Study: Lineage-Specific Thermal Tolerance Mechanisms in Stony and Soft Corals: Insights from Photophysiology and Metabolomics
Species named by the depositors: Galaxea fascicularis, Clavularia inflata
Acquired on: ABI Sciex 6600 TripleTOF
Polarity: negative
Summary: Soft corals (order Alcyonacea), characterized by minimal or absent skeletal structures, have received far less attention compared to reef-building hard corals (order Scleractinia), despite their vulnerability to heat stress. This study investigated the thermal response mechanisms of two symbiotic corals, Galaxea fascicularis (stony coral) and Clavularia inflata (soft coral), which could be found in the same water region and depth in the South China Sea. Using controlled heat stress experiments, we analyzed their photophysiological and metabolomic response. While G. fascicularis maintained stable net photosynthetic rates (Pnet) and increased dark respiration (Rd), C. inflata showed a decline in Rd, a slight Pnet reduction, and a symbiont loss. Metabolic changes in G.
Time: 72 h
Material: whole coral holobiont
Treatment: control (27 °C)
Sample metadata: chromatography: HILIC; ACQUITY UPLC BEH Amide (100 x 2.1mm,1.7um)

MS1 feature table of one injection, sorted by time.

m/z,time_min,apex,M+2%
836.582,2.14,9.1e5,-
304.812,2.14,8.7e5,-
170.054,2.14,8.3e5,-
610.233,2.14,8.1e5,-
125.036,2.14,8.0e5,-
373.115,2.15,2.2e6,-
541.386,2.15,1.7e6,-
183.042,2.15,1.6e6,-
953.528,2.15,1.2e6,-
812.582,2.15,1.1e6,-
640.472,2.15,1.1e6,-
377.120,2.15,8.5e5,-
887.623,2.15,7.0e5,-
367.127,2.16,1.8e6,-
525.271,2.16,1.2e6,-
194.032,2.16,9.5e5,-
1017.525,2.16,8.9e5,-
174.041,2.16,8.5e5,-
240.028,2.16,7.0e5,-
408.040,2.17,1.3e7,-
405.040,2.17,1.0e7,-
178.062,2.17,5.2e6,-
151.051,2.17,2.6e6,-
120.020,2.17,1.8e6,-
620.430,2.17,1.4e6,-
280.083,2.17,1.1e6,-
334.211,2.17,9.0e5,-
930.530,2.17,8.8e5,-
559.474,2.17,6.3e5,-
263.023,2.18,2.2e6,-
694.530,2.18,1.7e6,-
138.031,2.18,7.9e5,-
406.024,2.18,7.7e5,-
159.068,2.18,7.3e5,-
780.519,2.18,6.2e5,-
814.606,2.19,2.8e6,-
157.087,2.19,2.2e6,-
93.029,2.19,2.0e6,-
796.593,2.19,1.8e6,-
501.347,2.19,1.3e6,-
234.016,2.19,1.2e6,-
96.045,2.19,1.2e6,-
869.604,2.19,1.1e6,-
394.024,2.19,1.1e6,-
527.371,2.19,8.5e5,-
186.041,2.19,7.8e5,-
127.974,2.19,7.1e5,-
998.560,2.20,3.5e6,-
211.997,2.20,1.4e6,-
134.047,2.20,9.8e5,-
543.281,2.20,9.7e5,-
653.503,2.21,3.9e6,17
119.036,2.21,1.9e6,-
208.048,2.21,1.6e6,-
513.355,2.21,1.5e6,-
172.007,2.21,1.5e6,-
133.016,2.21,8.1e5,-
170.011,2.21,7.0e5,-
487.331,2.22,1.2e7,-
460.320,2.22,6.0e6,-
252.055,2.22,2.1e6,-
136.943,2.22,2.0e6,-
294.120,2.22,1.9e6,-
281.249,2.22,1.3e6,-
969.525,2.22,1.3e6,-
260.078,2.22,1.2e6,-
558.365,2.22,1.2e6,-
667.410,2.22,1.1e6,-
145.052,2.22,9.0e5,-
711.528,2.22,8.4e5,-
927.512,2.22,7.7e5,-
549.489,2.22,7.5e5,-
233.013,2.23,5.8e6,-
279.066,2.23,5.5e6,-
666.499,2.23,2.8e6,-
205.062,2.23,2.1e6,-
86.001,2.23,1.4e6,-
342.034,2.23,1.2e6,-
167.021,2.23,1.1e6,-
145.015,2.23,8.3e5,-
307.192,2.23,8.1e5,-
167.071,2.23,7.2e5,-
1069.556,2.25,1.2e7,-
159.103,2.25,7.1e6,-
214.072,2.25,3.0e6,-
188.398,2.25,2.6e6,-
758.543,2.25,1.7e6,-
668.514,2.25,1.6e6,-
164.002,2.25,1.4e6,-
1072.564,2.25,1.3e6,-
446.305,2.25,9.5e5,-
277.217,2.25,9.3e5,-
163.051,2.25,8.5e5,-
359.100,2.25,7.3e5,-
76.970,2.25,7.1e5,-
551.505,2.25,6.2e5,-
132.082,2.26,7.5e6,-
72.993,2.26,2.2e6,-
210.041,2.26,8.0e5,-
176.072,2.27,2.9e6,-
784.513,2.27,1.6e6,-
493.190,2.27,1.3e6,-
110.940,2.27,1.3e6,-
834.565,2.27,1.1e6,-
126.056,2.27,1.1e6,-
311.296,2.27,8.2e5,-
302.221,2.27,7.9e5,-
144.057,2.27,7.2e5,-
86.008,2.28,3.6e6,-
497.325,2.28,2.1e6,-
203.083,2.28,1.9e6,-
297.066,2.28,1.2e6,-
535.473,2.28,1.0e6,-
798.610,2.28,9.3e5,-
379.082,2.28,7.8e5,-
192.031,2.28,7.5e5,-
133.041,2.28,7.5e5,-
175.051,2.28,6.6e5,-
98.976,2.28,6.5e5,-
136.999,2.28,6.2e5,-
190.018,2.29,7.0e6,-
523.474,2.29,2.8e6,-
537.489,2.29,2.2e6,-
1043.540,2.29,1.5e6,-
223.036,2.29,7.0e5,-
936.576,2.30,4.3e6,-
862.539,2.30,3.5e6,-
919.561,2.30,3.2e6,-
507.442,2.30,1.3e6,-
842.594,2.30,1.3e6,-
521.458,2.30,1.1e6,-
172.958,2.30,9.9e5,-
224.093,2.30,7.2e5,-
256.236,2.30,7.0e5,-
106.041,2.31,1.1e7,-
509.458,2.31,3.4e6,-
330.083,2.31,2.3e6,-
312.073,2.31,1.8e6,-
637.288,2.31,1.2e6,-
486.250,2.31,1.1e6,-
527.371,2.31,1.1e6,-
796.559,2.31,1.0e6,-
492.163,2.31,9.7e5,-
128.035,2.31,9.1e5,-
223.073,2.31,8.6e5,-
555.239,2.31,8.5e5,-
495.311,2.31,7.7e5,-
426.050,2.31,6.9e5,-
309.135,2.32,7.1e6,-
353.233,2.32,6.2e6,-
930.610,2.32,5.0e6,-
913.595,2.32,4.3e6,-
627.285,2.32,4.0e6,-
165.092,2.32,2.7e6,-
495.442,2.32,2.4e6,-
380.110,2.32,1.7e6,-
555.341,2.32,1.0e6,-
242.176,2.32,9.7e5,-
406.126,2.32,9.0e5,-
555.330,2.32,7.5e5,-
378.094,2.32,7.0e5,-
79.030,2.33,9.5e6,-
524.189,2.33,2.3e6,-
255.088,2.33,1.5e6,-
508.412,2.33,1.5e6,-
1017.526,2.33,1.1e6,-
268.083,2.33,7.2e5,-
710.524,2.34,8.5e6,-
257.114,2.34,2.9e6,-
868.648,2.34,1.5e6,-
674.477,2.34,1.4e6,-
376.035,2.34,1.3e6,-
80.002,2.34,1.1e6,-
179.071,2.34,9.4e5,-
238.066,2.34,7.3e5,-
542.200,2.34,7.2e5,-
510.173,2.36,7.1e6,-
794.608,2.36,6.9e6,-
494.397,2.36,5.3e6,-
284.125,2.36,4.9e6,-
857.602,2.36,4.7e6,-
778.576,2.36,4.6e6,-
735.534,2.36,4.6e6,-
224.068,2.36,3.1e6,-
880.618,2.36,2.4e6,-
238.012,2.36,2.3e6,-
852.614,2.36,2.3e6,-
118.041,2.36,2.3e6,-
467.386,2.36,2.2e6,-
821.619,2.36,2.1e6,-
835.601,2.36,1.9e6,-
478.295,2.36,1.6e6,-
978.718,2.36,1.2e6,-
785.518,2.36,7.8e5,-
936.632,2.36,7.4e5,-
433.309,2.36,7.3e5,-
93.009,2.37,1.2e7,-
997.556,2.37,6.3e6,33
764.561,2.37,4.9e6,-
779.581,2.37,4.3e6,-
